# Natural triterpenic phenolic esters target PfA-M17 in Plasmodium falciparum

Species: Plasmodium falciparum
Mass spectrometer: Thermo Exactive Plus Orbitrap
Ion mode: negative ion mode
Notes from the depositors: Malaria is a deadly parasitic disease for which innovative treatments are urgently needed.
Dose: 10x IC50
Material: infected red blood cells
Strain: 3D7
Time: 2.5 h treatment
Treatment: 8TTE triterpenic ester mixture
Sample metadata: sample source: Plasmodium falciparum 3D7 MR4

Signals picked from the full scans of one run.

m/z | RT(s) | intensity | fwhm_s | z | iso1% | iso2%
148.050 | 182 | 1.8e6 | 3 | - | - | -
228.049 | 182 | 1.3e6 | 5 | - | - | -
87.045 | 184 | 5.1e6 | 3 | 1 | 4 | -
130.087 | 184 | 3.0e6 | 4 | - | - | -
141.017 | 184 | 2.8e6 | 6 | - | - | -
87.045 | 186 | 4.3e6 | 3 | - | - | -
174.956 | 186 | 8.8e5 | 5 | - | - | -
119.035 | 187 | 5.7e5 | 6 | - | - | -
228.049 | 187 | 2.0e6 | 5 | 1 | 9 | -
168.028 | 187 | 9.2e5 | 6 | - | - | -
96.970 | 188 | 6.8e5 | 9 | - | - | -
87.045 | 189 | 4.4e6 | 3 | - | - | -
87.045 | 190 | 4.3e6 | 4 | - | - | -
155.002 | 191 | 5.4e5 | 6 | 1 | 3 | -
174.956 | 192 | 8.5e5 | 24 | - | - | -
160.935 | 192 | 6.5e5 | 4 | - | - | -
130.087 | 192 | 1.8e6 | 19 | - | - | -
87.045 | 193 | 4.9e6 | 4 | 1 | 5 | -
141.017 | 193 | 4.3e6 | 4 | - | - | -
119.035 | 194 | 5.7e5 | 7 | - | - | -
87.045 | 196 | 5.2e6 | 4 | 1 | 5 | -
160.935 | 196 | 5.8e5 | 2 | - | - | -
373.209 | 197 | 1.3e6 | 10 | 1 | 17 | 1
116.928 | 200 | 2.5e6 | 15 | - | - | -
158.939 | 200 | 6.3e5 | 31 | - | - | -
249.978 | 200 | 5.7e5 | 39 | - | - | -
141.017 | 200 | 5.0e6 | 7 | 1 | 5 | -
156.991 | 200 | 6.3e5 | 27 | - | - | -
96.970 | 201 | 8.7e5 | 2 | - | - | -
141.017 | 202 | 5.1e6 | 4 | - | - | -
116.929 | 202 | 2.5e6 | 3 | - | - | -
96.970 | 202 | 9.3e5 | 12 | - | - | -
119.035 | 202 | 5.7e5 | 4 | - | - | -
223.020 | 203 | 7.5e5 | 20 | 1 | 7 | -
418.832 | 203 | 5.1e5 | 27 | - | - | -
132.030 | 203 | 5.0e5 | 2 | - | - | -
132.030 | 204 | 2.0e6 | 2 | - | - | -
155.002 | 204 | 7.3e5 | 22 | - | - | -
201.025 | 204 | 5.4e5 | 24 | 1 | 7 | -
119.035 | 205 | 6.3e5 | 9 | - | - | -
232.975 | 205 | 5.0e5 | 27 | - | - | -
217.003 | 205 | 1.9e6 | 24 | - | - | -
141.017 | 207 | 4.8e6 | 6 | - | - | -
137.040 | 207 | 6.1e5 | 3 | - | - | -
133.033 | 207 | 6.0e5 | 2 | - | - | -
116.928 | 209 | 2.4e6 | 6 | - | - | -
250.093 | 209 | 6.2e5 | 15 | 1 | 9 | -
88.040 | 209 | 5.4e5 | 3 | - | - | -
87.045 | 210 | 4.7e6 | 4 | - | - | -
141.017 | 210 | 3.6e6 | 4 | - | - | -
115.004 | 211 | 6.6e5 | 4 | - | - | -
174.956 | 212 | 7.3e5 | 4 | - | - | -
134.034 | 212 | 5.3e5 | 5 | - | - | -
214.033 | 213 | 2.0e6 | 19 | 1 | 7 | 2
160.935 | 213 | 7.1e5 | 24 | - | - | -
132.027 | 213 | 9.6e5 | 4 | - | - | -
137.040 | 214 | 4.0e6 | 6 | - | - | -
132.028 | 214 | 1.2e6 | 3 | - | - | -
116.928 | 214 | 2.2e6 | 6 | - | - | -
87.045 | 216 | 4.3e6 | 3 | - | - | -
119.035 | 216 | 5.2e5 | 6 | - | - | -
174.956 | 217 | 7.3e5 | 3 | - | - | -
87.045 | 218 | 4.4e6 | 2 | - | - | -
96.970 | 218 | 5.9e5 | 10 | - | - | -
115.004 | 219 | 1.4e6 | 8 | - | - | -
146.046 | 219 | 1.5e6 | 8 | - | - | -
174.956 | 219 | 8.1e5 | 2 | - | - | -
158.939 | 219 | 4.8e5 | 11 | - | - | -
133.033 | 220 | 4.7e6 | 3 | - | - | -
87.045 | 220 | 4.3e6 | 4 | - | - | -
114.020 | 220 | 5.4e5 | 2 | - | - | -
382.173 | 220 | 1.4e6 | 7 | 1 | 16 | 1
160.935 | 221 | 5.2e5 | 8 | - | - | -
141.017 | 222 | 1.7e6 | 5 | - | - | -
174.956 | 222 | 7.2e5 | 3 | - | - | -
87.045 | 223 | 4.2e6 | 5 | - | - | -
88.040 | 223 | 2.8e6 | 5 | - | - | -
114.020 | 224 | 6.1e5 | 4 | - | - | -
230.007 | 224 | 5.2e5 | 12 | - | - | -
231.955 | 225 | 7.1e5 | 14 | - | - | -
119.035 | 225 | 5.0e5 | 3 | - | - | -
115.004 | 226 | 2.0e6 | 13 | - | - | -
292.060 | 226 | 7.7e5 | 22 | 1 | 5 | -
114.020 | 226 | 6.5e5 | 6 | - | - | -
287.049 | 226 | 5.1e6 | 22 | 1 | 10 | 2
88.040 | 226 | 3.1e6 | 9 | 1 | 4 | -
174.956 | 226 | 7.2e5 | 9 | - | - | -
116.928 | 227 | 1.9e6 | 2 | - | - | -
141.017 | 227 | 1.6e6 | 4 | - | - | -
265.067 | 227 | 1.4e6 | 16 | 1 | 10 | -
146.046 | 227 | 9.9e5 | 9 | - | - | -
87.045 | 228 | 4.3e6 | 6 | - | - | -
96.970 | 228 | 5.0e5 | 3 | - | - | -
96.970 | 231 | 5.2e5 | 5 | - | - | -
141.017 | 233 | 2.0e6 | 5 | - | - | -
115.004 | 233 | 1.3e6 | 4 | - | - | -
87.045 | 234 | 4.3e6 | 7 | - | - | -
96.970 | 234 | 5.7e5 | 4 | - | - | -
134.034 | 234 | 5.3e5 | 7 | - | - | -
214.033 | 236 | 1.9e6 | 18 | - | - | -
116.929 | 237 | 1.9e6 | 5 | - | - | -
171.041 | 237 | 1.1e6 | 17 | - | - | -
189.051 | 238 | 8.8e5 | 16 | 1 | 6 | -
160.935 | 238 | 6.5e5 | 25 | - | - | -
174.956 | 240 | 7.0e5 | 19 | - | - | -
96.970 | 240 | 6.3e5 | 7 | - | - | -
119.035 | 240 | 5.1e5 | 12 | - | - | -
158.939 | 240 | 5.4e5 | 66 | 1 | 3 | -
87.045 | 241 | 4.6e6 | 4 | - | - | -
141.017 | 241 | 3.4e6 | 2 | - | - | -
146.046 | 241 | 9.4e5 | 15 | - | - | -
116.928 | 242 | 2.0e6 | 6 | - | - | -
141.017 | 243 | 3.7e6 | 7 | - | - | -
87.045 | 245 | 4.9e6 | 2 | - | - | -
87.045 | 245 | 4.8e6 | 4 | - | - | -
87.045 | 247 | 5.0e6 | 2 | - | - | -
116.928 | 248 | 2.1e6 | 8 | - | - | -
146.046 | 250 | 7.8e5 | 3 | - | - | -
341.146 | 251 | 1.1e6 | 8 | 1 | 16 | -
141.017 | 252 | 3.8e6 | 3 | - | - | -
87.045 | 253 | 5.0e6 | 2 | - | - | -
174.956 | 253 | 6.3e5 | 10 | - | - | -
246.073 | 253 | 1.6e6 | 24 | 1 | 9 | 2
228.062 | 254 | 4.8e5 | 25 | 1 | 9 | -
547.121 | 255 | 2.1e6 | 18 | 1 | 17 | 3
119.035 | 255 | 6.3e5 | 9 | - | - | -
146.046 | 257 | 7.5e5 | 42 | - | - | -
87.045 | 260 | 5.3e6 | 3 | - | - | -
116.928 | 260 | 2.2e6 | 4 | - | - | -
141.017 | 261 | 4.1e6 | 3 | - | - | -
116.928 | 263 | 2.2e6 | 3 | - | - | -
87.045 | 264 | 5.3e6 | 3 | - | - | -
141.017 | 265 | 4.0e6 | 2 | - | - | -
116.928 | 265 | 2.2e6 | 2 | - | - | -
360.116 | 265 | 5.3e5 | 26 | 1 | 13 | -
119.035 | 269 | 6.9e5 | 14 | - | - | -
141.017 | 270 | 4.0e6 | 6 | - | - | -
141.017 | 272 | 3.8e6 | 8 | - | - | -
96.970 | 272 | 9.0e5 | 34 | - | - | -
116.928 | 275 | 2.5e6 | 6 | - | - | -
132.030 | 277 | 8.3e5 | 7 | - | - | -
141.092 | 277 | 5.2e5 | 34 | - | - | -
141.017 | 278 | 3.8e6 | 2 | - | - | -
467.035 | 278 | 1.4e6 | 22 | 1 | 11 | 2
116.928 | 281 | 2.5e6 | 6 | - | - | -
119.035 | 281 | 7.1e5 | 16 | - | - | -
233.078 | 283 | 8.7e5 | 27 | 1 | 10 | 2
132.030 | 283 | 6.9e5 | 9 | - | - | -
116.929 | 284 | 2.4e6 | 4 | - | - | -
141.017 | 286 | 4.5e6 | 6 | - | - | -
116.928 | 290 | 2.2e6 | 11 | - | - | -
96.970 | 291 | 9.0e5 | 4 | - | - | -
119.035 | 291 | 6.2e5 | 3 | - | - | -
141.017 | 294 | 4.7e6 | 6 | - | - | -
119.035 | 294 | 7.0e5 | 4 | - | - | -
155.002 | 295 | 7.5e5 | 73 | - | - | -
158.939 | 295 | 4.7e5 | 3 | - | - | -
141.017 | 296 | 4.6e6 | 3 | - | - | -
141.017 | 297 | 4.3e6 | 3 | - | - | -
87.045 | 300 | 5.2e6 | 3 | - | - | -
96.970 | 300 | 9.7e5 | 10 | - | - | -
119.035 | 300 | 6.4e5 | 4 | - | - | -
141.017 | 301 | 4.4e6 | 3 | - | - | -
141.017 | 302 | 4.7e6 | 32 | - | - | -
290.099 | 302 | 9.9e5 | 20 | 1 | 11 | -
418.832 | 303 | 8.6e5 | 82 | - | - | -
232.975 | 303 | 7.3e5 | 128 | - | - | -
174.956 | 303 | 6.1e5 | 34 | - | - | -
287.889 | 306 | 5.4e5 | 131 | - | - | -
179.056 | 308 | 3.0e6 | 17 | 1 | 7 | 1
333.059 | 310 | 1.1e6 | 21 | 1 | 11 | -
174.956 | 313 | 6.1e5 | 5 | - | - | -
155.002 | 313 | 6.5e5 | 24 | - | - | -
272.089 | 315 | 9.1e5 | 24 | 1 | 12 | -
425.081 | 317 | 2.7e6 | 22 | 1 | 13 | 8
174.956 | 317 | 5.8e5 | 19 | - | - | -
116.929 | 322 | 1.6e6 | 4 | - | - | -
258.038 | 323 | 1.9e6 | 29 | - | - | -
135.030 | 323 | 7.6e5 | 4 | - | - | -
323.015 | 323 | 4.9e5 | 29 | 1 | 10 | -
277.054 | 326 | 1.1e6 | 23 | - | - | -
135.030 | 330 | 2.7e6 | 2 | - | - | -
226.145 | 331 | 5.4e5 | 137 | - | - | -
135.030 | 332 | 3.8e6 | 5 | - | - | -
141.017 | 335 | 4.4e6 | 10 | - | - | -
135.030 | 336 | 4.1e6 | 7 | 1 | 3 | 1
155.002 | 337 | 6.6e5 | 5 | - | - | -
272.054 | 342 | 4.8e5 | 27 | - | - | -
176.056 | 344 | 6.1e5 | 11 | 1 | 7 | -
174.956 | 346 | 5.8e5 | 29 | - | - | -
247.093 | 348 | 4.0e6 | 7 | 1 | 10 | 1
116.929 | 349 | 1.7e6 | 4 | - | - | -
141.017 | 349 | 4.4e6 | 2 | - | - | -
267.072 | 350 | 1.1e6 | 20 | 1 | 11 | -
141.017 | 350 | 4.7e6 | 10 | - | - | -
217.003 | 352 | 2.8e6 | 92 | - | - | -
116.929 | 352 | 1.8e6 | 4 | - | - | -
201.025 | 352 | 7.4e5 | 129 | 1 | 14 | 15
141.017 | 353 | 4.3e6 | 4 | - | - | -
249.978 | 357 | 1.1e6 | 129 | - | - | -
223.020 | 358 | 7.7e5 | 79 | - | - | -
155.002 | 358 | 7.4e5 | 22 | 1 | 3 | -
234.976 | 359 | 6.4e5 | 128 | - | - | -
141.017 | 361 | 4.6e6 | 4 | - | - | -
119.035 | 363 | 6.3e5 | 3 | - | - | -
96.970 | 363 | 2.4e6 | 3 | - | - | -
141.017 | 365 | 3.5e6 | 5 | - | - | -
87.045 | 366 | 4.5e6 | 2 | - | - | -
178.972 | 367 | 2.6e6 | 9 | 1 | 2 | 2
140.976 | 367 | 9.5e5 | 2 | - | - | -
174.947 | 367 | 9.4e5 | 6 | - | - | -
216.928 | 369 | 2.1e6 | 11 | - | - | -
119.035 | 369 | 6.4e5 | 2 | - | - | -
314.905 | 369 | 1.4e6 | 23 | - | - | -
174.956 | 369 | 5.1e5 | 45 | - | - | -
196.950 | 370 | 1.1e6 | 3 | - | - | -
196.894 | 371 | 2.1e6 | 10 | - | - | -
412.882 | 371 | 1.3e6 | 41 | - | - | -
135.030 | 371 | 1.1e6 | 7 | - | - | -
160.935 | 371 | 8.6e5 | 10 | - | - | -
194.941 | 371 | 8.5e5 | 6 | - | - | -
294.927 | 372 | 9.7e5 | 5 | - | - | -
164.071 | 372 | 6.1e5 | 2 | - | - | -
194.942 | 373 | 9.9e5 | 6 | - | - | -
156.990 | 373 | 1.4e6 | 3 | - | - | -
292.916 | 373 | 5.3e5 | 5 | - | - | -
116.928 | 374 | 2.8e6 | 10 | - | - | -
140.976 | 374 | 1.7e6 | 9 | - | - | -
510.859 | 374 | 7.9e5 | 29 | - | - | -
160.935 | 374 | 6.9e5 | 2 | - | - | -
178.972 | 376 | 1.3e6 | 35 | - | - | -
98.974 | 376 | 1.6e6 | 8 | - | - | -
156.990 | 376 | 1.3e6 | 5 | - | - | -
119.035 | 376 | 9.0e5 | 10 | - | - | -
122.966 | 377 | 5.7e5 | 9 | - | - | -
216.928 | 378 | 1.3e6 | 12 | - | - | -
156.990 | 379 | 1.6e6 | 3 | - | - | -
176.932 | 379 | 7.2e5 | 15 | - | - | -
98.974 | 380 | 1.9e6 | 3 | - | - | -
194.942 | 380 | 1.7e6 | 9 | - | - | -
292.915 | 380 | 1.0e6 | 19 | - | - | -
178.940 | 380 | 6.8e5 | 8 | - | - | -
140.977 | 381 | 1.6e6 | 3 | - | - | -
195.050 | 381 | 1.5e6 | 13 | - | - | -
194.941 | 381 | 1.4e6 | 9 | - | - | -
141.092 | 381 | 5.6e5 | 10 | - | - | -
176.931 | 381 | 5.2e5 | 5 | - | - | -
262.048 | 381 | 3.1e6 | 9 | 1 | 9 | 1
116.928 | 381 | 3.0e6 | 9 | - | - | -
141.017 | 384 | 7.7e5 | 5 | - | - | -
122.966 | 384 | 6.9e5 | 6 | - | - | -
140.976 | 385 | 2.0e6 | 6 | - | - | -
292.914 | 385 | 7.6e5 | 5 | - | - | -
156.991 | 386 | 1.9e6 | 4 | - | - | -
178.940 | 386 | 7.9e5 | 7 | - | - | -
174.947 | 387 | 7.2e5 | 7 | - | - | -
140.976 | 388 | 2.3e6 | 3 | - | - | -
194.941 | 388 | 1.7e6 | 2 | - | - | -
119.035 | 388 | 1.0e6 | 2 | - | - | -
220.943 | 388 | 7.0e5 | 21 | - | - | -
158.925 | 389 | 1.1e6 | 17 | - | - | -
96.996 | 389 | 1.1e6 | 6 | - | - | -
96.963 | 389 | 8.1e5 | 8 | - | - | -
176.939 | 389 | 7.5e5 | 5 | - | - | -
96.973 | 389 | 5.3e5 | 3 | - | - | -
96.995 | 389 | 1.0e6 | 3 | - | - | -
96.943 | 389 | 8.8e5 | 2 | - | - | -
96.943 | 390 | 1.1e6 | 4 | - | - | -
96.957 | 390 | 5.5e5 | 6 | - | - | -
216.928 | 390 | 9.9e5 | 2 | - | - | -
96.962 | 390 | 9.0e5 | 6 | - | - | -
292.916 | 390 | 8.9e5 | 7 | - | - | -
122.966 | 390 | 7.8e5 | 7 | - | - | -
267.073 | 390 | 5.2e5 | 8 | 1 | 9 | -
96.975 | 391 | 5.3e5 | 3 | - | - | -
116.928 | 394 | 3.0e6 | 10 | - | - | -
194.942 | 394 | 2.1e6 | 7 | - | - | -
141.017 | 394 | 7.2e5 | 13 | - | - | -
156.990 | 396 | 2.3e6 | 13 | - | - | -
292.915 | 397 | 1.1e6 | 16 | - | - | -
196.894 | 399 | 1.8e6 | 14 | - | - | -
141.092 | 399 | 6.3e5 | 23 | - | - | -
140.976 | 400 | 2.7e6 | 2 | - | - | -
194.941 | 400 | 1.9e6 | 2 | - | - | -
116.928 | 401 | 2.9e6 | 17 | - | - | -
98.974 | 401 | 2.6e6 | 10 | - | - | -
141.017 | 401 | 7.2e5 | 2 | - | - | -
196.894 | 401 | 1.8e6 | 6 | - | - | -
140.976 | 402 | 2.9e6 | 9 | - | - | -
292.930 | 404 | 1.1e6 | 35 | - | - | -
216.928 | 404 | 9.5e5 | 5 | - | - | -
141.017 | 404 | 7.7e5 | 3 | - | - | -
194.927 | 404 | 6.3e5 | 5 | - | - | -
122.966 | 405 | 9.2e5 | 9 | - | - | -
176.932 | 405 | 7.8e5 | 5 | - | - | -
98.974 | 406 | 2.6e6 | 5 | - | - | -
195.021 | 408 | 5.5e5 | 18 | - | - | -
423.092 | 409 | 1.5e6 | 6 | 1 | 14 | -
140.976 | 409 | 3.1e6 | 7 | - | - | -
156.990 | 409 | 2.2e6 | 16 | - | - | -
196.894 | 409 | 1.6e6 | 10 | - | - | -
141.017 | 409 | 7.8e5 | 6 | - | - | -
194.966 | 409 | 5.2e5 | 2 | - | - | -
119.035 | 410 | 1.3e6 | 29 | - | - | -
325.115 | 410 | 1.2e6 | 6 | 1 | 17 | -
176.931 | 410 | 6.4e5 | 5 | - | - | -
216.928 | 411 | 1.0e6 | 10 | - | - | -
429.058 | 411 | 7.7e5 | 7 | 1 | 10 | -
194.871 | 411 | 5.7e5 | 13 | - | - | -
141.017 | 412 | 7.8e5 | 3 | 1 | 8 | -
122.966 | 412 | 9.0e5 | 5 | - | - | -
96.963 | 413 | 1.1e6 | 5 | - | - | -
139.980 | 413 | 7.0e5 | 43 | - | - | -
194.927 | 413 | 6.1e5 | 5 | - | - | -
98.974 | 413 | 2.4e6 | 9 | - | - | -
96.977 | 413 | 9.0e5 | 3 | - | - | -
194.967 | 413 | 4.8e5 | 3 | - | - | -
96.996 | 414 | 8.4e5 | 3 | - | - | -
96.943 | 414 | 8.4e5 | 2 | - | - | -
196.950 | 415 | 3.7e6 | 39 | - | - | -
122.966 | 415 | 8.7e5 | 6 | - | - | -
96.995 | 415 | 7.3e5 | 3 | - | - | -
220.943 | 416 | 1.1e6 | 30 | - | - | -
96.996 | 417 | 9.2e5 | 4 | - | - | -
96.944 | 417 | 5.7e5 | 5 | - | - | -
178.972 | 417 | 1.2e6 | 10 | - | - | -
194.965 | 417 | 5.5e5 | 2 | - | - | -
176.932 | 417 | 5.3e5 | 5 | - | - | -
216.928 | 418 | 1.1e6 | 3 | - | - | -
119.035 | 418 | 1.1e6 | 2 | - | - | -
194.966 | 419 | 6.8e5 | 2 | - | - | -
141.017 | 420 | 8.5e5 | 5 | - | - | -
140.976 | 420 | 2.9e6 | 7 | - | - | -
220.943 | 420 | 9.3e5 | 3 | - | - | -
122.966 | 421 | 9.3e5 | 3 | - | - | -
481.091 | 421 | 6.1e5 | 6 | 1 | 11 | -
195.021 | 421 | 5.9e5 | 5 | - | - | -
383.114 | 421 | 4.8e5 | 6 | 1 | 22 | -
194.926 | 421 | 6.3e5 | 3 | - | - | -
178.972 | 422 | 1.2e6 | 12 | - | - | -
206.085 | 423 | 1.2e6 | 5 | 1 | 8 | -
141.017 | 423 | 8.7e5 | 3 | - | - | -
176.932 | 423 | 6.8e5 | 11 | - | - | -
194.950 | 424 | 2.7e6 | 17 | - | - | -
216.928 | 424 | 1.1e6 | 5 | - | - | -
176.939 | 424 | 6.9e5 | 23 | - | - | -
176.932 | 424 | 7.6e5 | 2 | - | - | -
116.928 | 425 | 2.4e6 | 7 | - | - | -
196.894 | 425 | 1.9e6 | 8 | - | - | -
140.976 | 425 | 3.2e6 | 4 | - | - | -
247.093 | 426 | 1.4e6 | 45 | - | - | -
304.115 | 426 | 5.8e5 | 13 | 1 | 15 | -
194.942 | 426 | 2.8e6 | 14 | - | - | -
292.915 | 426 | 1.2e6 | 18 | - | - | -
122.966 | 426 | 1.1e6 | 6 | - | - | -
345.070 | 426 | 7.9e5 | 19 | - | - | -
176.932 | 426 | 7.6e5 | 4 | - | - | -
454.976 | 427 | 3.2e6 | 19 | - | - | -
178.940 | 427 | 7.6e5 | 36 | - | - | -
139.980 | 428 | 7.9e5 | 9 | - | - | -
116.928 | 428 | 2.3e6 | 7 | - | - | -
141.017 | 428 | 8.6e5 | 4 | - | - | -
196.894 | 429 | 1.6e6 | 11 | - | - | -
98.974 | 430 | 2.5e6 | 10 | - | - | -
178.940 | 430 | 8.4e5 | 3 | - | - | -
552.953 | 430 | 6.3e5 | 21 | - | - | -
196.950 | 430 | 4.1e6 | 3 | - | - | -
194.926 | 431 | 7.4e5 | 3 | - | - | -
194.941 | 433 | 2.5e6 | 9 | - | - | -
176.056 | 433 | 8.9e5 | 11 | 1 | 9 | -
141.092 | 433 | 7.3e5 | 34 | - | - | -
196.950 | 433 | 4.2e6 | 12 | - | - | -
140.976 | 433 | 4.1e6 | 6 | - | - | -
98.974 | 433 | 2.9e6 | 4 | - | - | -
156.990 | 433 | 2.3e6 | 2 | - | - | -
195.020 | 433 | 5.2e5 | 17 | - | - | -
586.854 | 434 | 3.4e6 | 66 | 1 | 2 | -
122.966 | 434 | 1.2e6 | 2 | - | - | -
294.927 | 435 | 3.4e6 | 62 | - | - | -
392.904 | 435 | 1.0e6 | 66 | - | - | -
176.932 | 435 | 8.3e5 | 10 | - | - | -
156.990 | 436 | 2.8e6 | 3 | 1 | 3 | -
116.928 | 436 | 2.3e6 | 2 | - | - | -
292.932 | 436 | 1.5e6 | 17 | - | - | -
130.944 | 436 | 9.7e5 | 44 | - | - | -
139.980 | 436 | 9.1e5 | 5 | - | - | -
176.932 | 436 | 9.2e5 | 5 | - | - | -
293.927 | 437 | 6.1e5 | 54 | - | - | -
96.972 | 437 | 2.1e6 | 3 | - | - | -
96.995 | 437 | 1.5e6 | 2 | - | - | -
178.940 | 437 | 7.7e5 | 6 | - | - | -
195.021 | 437 | 6.9e5 | 8 | - | - | -
116.928 | 438 | 2.1e6 | 3 | - | - | -
96.943 | 438 | 1.5e6 | 3 | - | - | -
96.996 | 438 | 1.2e6 | 3 | - | - | -
684.830 | 438 | 9.2e5 | 64 | - | - | -
158.925 | 438 | 7.9e5 | 34 | - | - | -
119.035 | 439 | 1.7e6 | 35 | 1 | 6 | 23
132.946 | 439 | 6.0e5 | 63 | - | - | -
140.976 | 440 | 4.2e6 | 6 | - | - | -
